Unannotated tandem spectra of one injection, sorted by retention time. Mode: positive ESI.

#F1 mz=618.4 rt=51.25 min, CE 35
++++, 50-100%: 526.4,600.4. +++, 20-50%: 352.3,525.4,538.2. ++, 5-20%: 221.3,222.3,299.2,365.3,582.3,599.7. +, 0-5%: 225.2,311.0,378.2.

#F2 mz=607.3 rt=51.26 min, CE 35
++++, 50-100%: 547.3. ++, 5-20%: 548.3,575.2.

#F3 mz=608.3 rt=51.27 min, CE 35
++++, 50-100%: 548.3. ++, 5-20%: 547.4,549.3,576.1.

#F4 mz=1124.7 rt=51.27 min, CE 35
++++, 50-100%: 1066.5. +++, 20-50%: 1106.6. ++, 5-20%: 995.6. +, 0-5%: 1096.6.

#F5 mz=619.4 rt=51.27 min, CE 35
++++, 50-100%: 527.4,539.2. +++, 20-50%: 353.2,600.8,601.5. ++, 5-20%: 352.3,365.6,407.3,473.4,525.3,526.4,583.6,587.0,606.1.

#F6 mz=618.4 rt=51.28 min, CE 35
++++, 50-100%: 526.5. +++, 20-50%: 352.3,525.7,538.2,599.8,600.5. ++, 5-20%: 203.3,207.3,221.3,299.3,391.4,472.4,582.4,587.1.

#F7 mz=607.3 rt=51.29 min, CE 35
++++, 50-100%: 547.3. ++, 5-20%: 548.3,575.2.

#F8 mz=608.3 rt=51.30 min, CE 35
++++, 50-100%: 548.3. +++, 20-50%: 547.4. ++, 5-20%: 549.3,576.3.

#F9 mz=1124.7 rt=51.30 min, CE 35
++++, 50-100%: 1066.6. +++, 20-50%: 1065.7,1106.7. ++, 5-20%: 995.6,1105.8. +, 0-5%: 1038.6.

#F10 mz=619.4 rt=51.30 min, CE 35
++++, 50-100%: 539.3,601.4. +++, 20-50%: 221.2,353.3,526.3,527.5,538.6. ++, 5-20%: 225.3,312.2,352.3,473.2,508.6,561.3,583.4.

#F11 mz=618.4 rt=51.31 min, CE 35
++++, 50-100%: 526.4,538.3,600.5. +++, 20-50%: 352.3,525.3. ++, 5-20%: 221.1,222.2,378.1,392.3,407.3,508.4,564.3,582.4,599.7.

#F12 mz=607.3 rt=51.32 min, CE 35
++++, 50-100%: 547.3. ++, 5-20%: 548.2,575.2.

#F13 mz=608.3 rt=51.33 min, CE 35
++++, 50-100%: 548.2. +++, 20-50%: 547.3. ++, 5-20%: 549.3,576.3.

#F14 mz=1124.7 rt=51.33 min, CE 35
++++, 50-100%: 1066.5. +++, 20-50%: 1106.6. ++, 5-20%: 995.6.

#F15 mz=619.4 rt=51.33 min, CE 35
++++, 50-100%: 527.3,539.4,601.2. +++, 20-50%: 352.3,353.2,407.2,447.3,526.3,538.6,583.4. ++, 5-20%: 220.9,473.4,574.6,587.1.

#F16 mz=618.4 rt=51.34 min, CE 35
++++, 50-100%: 525.5,526.4,600.3. +++, 20-50%: 352.3,538.3. ++, 5-20%: 221.1,311.1,329.2,391.3,432.3,512.3,543.8,582.3,587.0.

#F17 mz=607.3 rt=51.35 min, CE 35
++++, 50-100%: 547.3. ++, 5-20%: 548.3,575.2.

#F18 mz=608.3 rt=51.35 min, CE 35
++++, 50-100%: 548.3. ++, 5-20%: 547.2,549.3,576.3.

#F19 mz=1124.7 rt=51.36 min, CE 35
++++, 50-100%: 1066.6. +++, 20-50%: 1066.0,1106.5. ++, 5-20%: 995.5,1038.6,1096.6.

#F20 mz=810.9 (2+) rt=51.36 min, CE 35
++++, 50-100%: 680.0,736.5. ++, 5-20%: 666.0,722.2,723.0,727.6,737.4,787.8,788.4,793.2,1065.4,1164.5,1165.5,1221.6.

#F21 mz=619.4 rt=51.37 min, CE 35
++++, 50-100%: 527.5,539.4,601.2. +++, 20-50%: 287.2. ++, 5-20%: 210.2,221.3,312.4,353.1,407.2,473.3,525.3,526.6,538.2,583.5.

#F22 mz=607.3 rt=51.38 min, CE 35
++++, 50-100%: 547.2. ++, 5-20%: 548.3,575.3.

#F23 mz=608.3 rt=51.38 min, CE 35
++++, 50-100%: 548.3. +++, 20-50%: 547.3. ++, 5-20%: 549.2,576.2.

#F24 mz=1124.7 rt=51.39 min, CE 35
++++, 50-100%: 1066.6. +++, 20-50%: 1065.8,1106.5. ++, 5-20%: 995.6. +, 0-5%: 1038.7.

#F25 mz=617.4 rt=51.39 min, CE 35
++++, 50-100%: 525.4. +++, 20-50%: 599.4. ++, 5-20%: 207.1,221.2,225.2,233.2,377.1,391.3,431.2,507.2,511.3,543.6,581.4,598.6.

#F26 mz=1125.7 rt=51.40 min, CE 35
++++, 50-100%: 1067.5. +++, 20-50%: 1107.6. ++, 5-20%: 996.6.

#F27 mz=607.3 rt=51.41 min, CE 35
++++, 50-100%: 547.3. ++, 5-20%: 548.3,575.2.

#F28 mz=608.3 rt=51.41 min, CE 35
++++, 50-100%: 548.2. +++, 20-50%: 547.3. ++, 5-20%: 549.4,576.2.

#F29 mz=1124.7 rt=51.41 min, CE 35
++++, 50-100%: 1066.5. +++, 20-50%: 1106.6. ++, 5-20%: 995.6.

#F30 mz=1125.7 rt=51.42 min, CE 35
++++, 50-100%: 1067.5. +++, 20-50%: 1107.7. ++, 5-20%: 996.6.

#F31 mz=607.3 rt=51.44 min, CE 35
++++, 50-100%: 547.2. ++, 5-20%: 548.3,575.2.

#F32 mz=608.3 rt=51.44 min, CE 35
++++, 50-100%: 548.3. ++, 5-20%: 547.4,549.2,576.3.

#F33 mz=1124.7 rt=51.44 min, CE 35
++++, 50-100%: 1066.6. +++, 20-50%: 1106.6. ++, 5-20%: 995.7,1066.0. +, 0-5%: 1038.7.

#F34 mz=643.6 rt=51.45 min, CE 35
++++, 50-100%: 625.3. +++, 20-50%: 431.3. ++, 5-20%: 401.3,413.1,430.3,478.2,479.1,520.1,605.0,606.3,607.1,611.2,615.1,626.4.

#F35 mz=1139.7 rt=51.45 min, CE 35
++++, 50-100%: 1081.6. +++, 20-50%: 1121.6. +, 0-5%: 1010.6,1111.6.

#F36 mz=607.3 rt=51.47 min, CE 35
++++, 50-100%: 547.2. ++, 5-20%: 548.3,575.2.

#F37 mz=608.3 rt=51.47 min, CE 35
++++, 50-100%: 548.3. +++, 20-50%: 547.4. ++, 5-20%: 549.3,576.2.

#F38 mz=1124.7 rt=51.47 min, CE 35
++++, 50-100%: 1066.5. +++, 20-50%: 1106.6. ++, 5-20%: 995.5. +, 0-5%: 1038.6.

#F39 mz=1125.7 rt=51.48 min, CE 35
++++, 50-100%: 1067.6. +++, 20-50%: 1107.6. ++, 5-20%: 996.5,1066.8. +, 0-5%: 1097.6.

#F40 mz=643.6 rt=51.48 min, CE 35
++++, 50-100%: 625.3. +++, 20-50%: 431.2,626.2. ++, 5-20%: 355.9,420.4,430.1,450.5,478.1,520.3,612.7,615.3,628.2. +, 0-5%: 335.1,343.2.

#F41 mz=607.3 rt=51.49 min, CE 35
++++, 50-100%: 547.2. ++, 5-20%: 548.2,575.3.

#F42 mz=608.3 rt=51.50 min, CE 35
++++, 50-100%: 548.3. ++, 5-20%: 547.6,549.3,576.3.

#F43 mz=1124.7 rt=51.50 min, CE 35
++++, 50-100%: 1066.5. +++, 20-50%: 1106.6. ++, 5-20%: 995.5.

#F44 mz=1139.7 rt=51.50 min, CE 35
++++, 50-100%: 1081.6. +++, 20-50%: 1121.6. +, 0-5%: 1010.5.

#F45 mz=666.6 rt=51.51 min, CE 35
++++, 50-100%: 414.2,441.3,499.6,500.7,501.5,505.2,575.7,579.5,585.2,620.6,623.3,633.4,635.3,648.1.

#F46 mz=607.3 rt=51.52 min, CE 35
++++, 50-100%: 547.3. ++, 5-20%: 548.3,575.2.

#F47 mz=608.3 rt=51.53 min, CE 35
++++, 50-100%: 548.2. +++, 20-50%: 547.2. ++, 5-20%: 549.3,576.2.

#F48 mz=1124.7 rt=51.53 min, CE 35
++++, 50-100%: 1066.6. +++, 20-50%: 1106.6. ++, 5-20%: 995.6. +, 0-5%: 1096.6.

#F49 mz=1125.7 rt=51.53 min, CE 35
++++, 50-100%: 1067.6. +++, 20-50%: 1107.7. ++, 5-20%: 996.5,1066.8. +, 0-5%: 1039.7.

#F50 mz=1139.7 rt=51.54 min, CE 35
++++, 50-100%: 1081.5. +++, 20-50%: 1121.6. +, 0-5%: 1010.6.

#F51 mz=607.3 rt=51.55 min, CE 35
++++, 50-100%: 547.3. ++, 5-20%: 548.3,575.3.

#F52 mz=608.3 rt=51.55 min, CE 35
++++, 50-100%: 548.3. +++, 20-50%: 547.4. ++, 5-20%: 549.3,576.2.

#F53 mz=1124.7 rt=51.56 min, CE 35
++++, 50-100%: 1066.5. +++, 20-50%: 1106.5. ++, 5-20%: 995.6.

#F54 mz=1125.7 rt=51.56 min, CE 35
++++, 50-100%: 1067.6. +++, 20-50%: 1066.6,1107.7. ++, 5-20%: 996.6. +, 0-5%: 1097.6,1106.7.

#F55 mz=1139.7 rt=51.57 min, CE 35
++++, 50-100%: 1081.6. +++, 20-50%: 1121.6. +, 0-5%: 1010.6.

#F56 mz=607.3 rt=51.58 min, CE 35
++++, 50-100%: 547.2. ++, 5-20%: 548.3,575.3.

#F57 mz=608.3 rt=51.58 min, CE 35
++++, 50-100%: 548.3. +++, 20-50%: 547.3. ++, 5-20%: 549.3,576.2.

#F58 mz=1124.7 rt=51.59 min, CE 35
++++, 50-100%: 1066.6. +++, 20-50%: 1106.6. ++, 5-20%: 995.5,1065.9,1096.7. +, 0-5%: 1038.6.

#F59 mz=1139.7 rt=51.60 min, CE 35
++++, 50-100%: 1081.6. +++, 20-50%: 1121.6.

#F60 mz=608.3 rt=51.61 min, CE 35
++++, 50-100%: 548.3. +++, 20-50%: 547.2. ++, 5-20%: 549.2,576.3.

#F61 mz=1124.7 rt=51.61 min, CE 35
++++, 50-100%: 1066.5. +++, 20-50%: 1106.6. ++, 5-20%: 995.5.

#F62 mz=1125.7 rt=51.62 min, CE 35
++++, 50-100%: 1067.6. +++, 20-50%: 1107.6. ++, 5-20%: 996.5,1066.8.

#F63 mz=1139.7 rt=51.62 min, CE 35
++++, 50-100%: 1081.6. +++, 20-50%: 1121.6.

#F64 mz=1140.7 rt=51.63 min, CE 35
++++, 50-100%: 1082.6. +++, 20-50%: 1122.6. ++, 5-20%: 1081.7.

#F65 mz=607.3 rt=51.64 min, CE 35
++++, 50-100%: 547.3. ++, 5-20%: 548.3,575.3.

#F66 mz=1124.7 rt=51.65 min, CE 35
++++, 50-100%: 1066.6. +++, 20-50%: 1065.8,1106.7. ++, 5-20%: 995.6,1105.8. +, 0-5%: 1038.7,1096.7.

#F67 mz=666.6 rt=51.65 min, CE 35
++++, 50-100%: 500.1,501.0,501.8. +++, 20-50%: 285.4,290.3,367.3,416.5,424.4,521.1,581.5,621.3,633.3,658.1. ++, 5-20%: 637.2.

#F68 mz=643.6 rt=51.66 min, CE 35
++++, 50-100%: 625.2. +++, 20-50%: 431.4. ++, 5-20%: 317.1,413.3,429.4,430.7,447.8,450.1,478.3,503.5,519.9,547.4,551.6,626.1.

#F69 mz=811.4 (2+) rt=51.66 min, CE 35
++++, 50-100%: 680.2,736.8. +++, 20-50%: 681.0,737.5,788.5,1165.5. ++, 5-20%: 489.6,666.4,722.9,793.6,1066.5,1164.7,1166.6,1222.6.

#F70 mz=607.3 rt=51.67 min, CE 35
++++, 50-100%: 547.3. ++, 5-20%: 548.4,575.3.

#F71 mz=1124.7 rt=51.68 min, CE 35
++++, 50-100%: 1066.6. +++, 20-50%: 1065.6,1106.6. ++, 5-20%: 995.7,1105.8. +, 0-5%: 1096.7.

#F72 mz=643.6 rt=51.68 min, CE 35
++++, 50-100%: 625.2. +++, 20-50%: 626.3. ++, 5-20%: 401.1,431.1,478.1,596.0,615.1. +, 0-5%: 280.7,413.3,450.2,479.3,560.5,585.5,620.3.

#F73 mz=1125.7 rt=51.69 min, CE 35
++++, 50-100%: 1067.6. +++, 20-50%: 1107.6. ++, 5-20%: 996.6,1066.6. +, 0-5%: 1097.5.

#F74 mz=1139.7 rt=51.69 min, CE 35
++++, 50-100%: 1081.6. +++, 20-50%: 1121.6. +, 0-5%: 1010.6.

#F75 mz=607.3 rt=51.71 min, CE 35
++++, 50-100%: 547.3. ++, 5-20%: 548.3,575.3.

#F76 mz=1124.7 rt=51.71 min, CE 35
++++, 50-100%: 1066.5. +++, 20-50%: 1106.6. ++, 5-20%: 995.6. +, 0-5%: 1096.6.

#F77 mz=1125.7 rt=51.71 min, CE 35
++++, 50-100%: 1067.6. +++, 20-50%: 1066.8,1107.6. ++, 5-20%: 996.7.

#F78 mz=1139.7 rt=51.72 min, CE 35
++++, 50-100%: 1081.5. +++, 20-50%: 1121.6. +, 0-5%: 1010.6.

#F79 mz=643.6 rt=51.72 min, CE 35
++++, 50-100%: 625.4. +++, 20-50%: 478.2. ++, 5-20%: 195.2,338.7,431.2,436.0,450.3,479.3,487.5,489.3,611.2. +, 0-5%: 432.4,517.2,626.4.

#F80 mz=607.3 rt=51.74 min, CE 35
++++, 50-100%: 547.2. ++, 5-20%: 548.3,575.2. +, 0-5%: 395.2.

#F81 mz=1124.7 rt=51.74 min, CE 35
++++, 50-100%: 1066.5. +++, 20-50%: 1106.6. ++, 5-20%: 995.6. +, 0-5%: 1038.5,1096.5.

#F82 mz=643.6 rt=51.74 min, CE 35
++++, 50-100%: 625.3. +++, 20-50%: 478.0,626.4. ++, 5-20%: 261.0,265.0,413.3,430.0,431.2,450.0,478.7,520.3,599.8,611.1,615.3.

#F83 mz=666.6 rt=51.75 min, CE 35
++++, 50-100%: 435.4,499.5,500.7,501.9,635.4,648.6,649.5. +++, 20-50%: 233.3,295.2,423.3,525.2,537.1,620.2,629.7.

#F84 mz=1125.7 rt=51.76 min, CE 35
++++, 50-100%: 1067.5. +++, 20-50%: 1107.6. ++, 5-20%: 996.6. +, 0-5%: 1097.7.

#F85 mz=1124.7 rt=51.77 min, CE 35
++++, 50-100%: 1066.5. +++, 20-50%: 1106.6. ++, 5-20%: 995.6. +, 0-5%: 1038.5,1096.6.

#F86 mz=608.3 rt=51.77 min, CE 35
++++, 50-100%: 548.3. +++, 20-50%: 547.3. ++, 5-20%: 549.3,576.3.

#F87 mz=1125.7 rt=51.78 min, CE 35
++++, 50-100%: 1067.6. +++, 20-50%: 1107.6. ++, 5-20%: 996.7,1066.7. +, 0-5%: 1039.6.

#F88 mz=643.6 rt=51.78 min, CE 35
++++, 50-100%: 625.4. +++, 20-50%: 431.2,626.4. ++, 5-20%: 365.3,381.0,399.0,413.4,429.4,432.3,448.3,450.0,478.2,607.4,631.4.

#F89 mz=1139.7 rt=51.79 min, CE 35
++++, 50-100%: 1081.6. +++, 20-50%: 1121.6. ++, 5-20%: 1010.6.

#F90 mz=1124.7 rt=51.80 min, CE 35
++++, 50-100%: 1066.6. +++, 20-50%: 1065.9,1106.5. ++, 5-20%: 995.6,1096.6. +, 0-5%: 1038.7.

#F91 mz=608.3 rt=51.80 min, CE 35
++++, 50-100%: 547.3,548.3. ++, 5-20%: 549.2,575.2. +, 0-5%: 395.2,576.2.
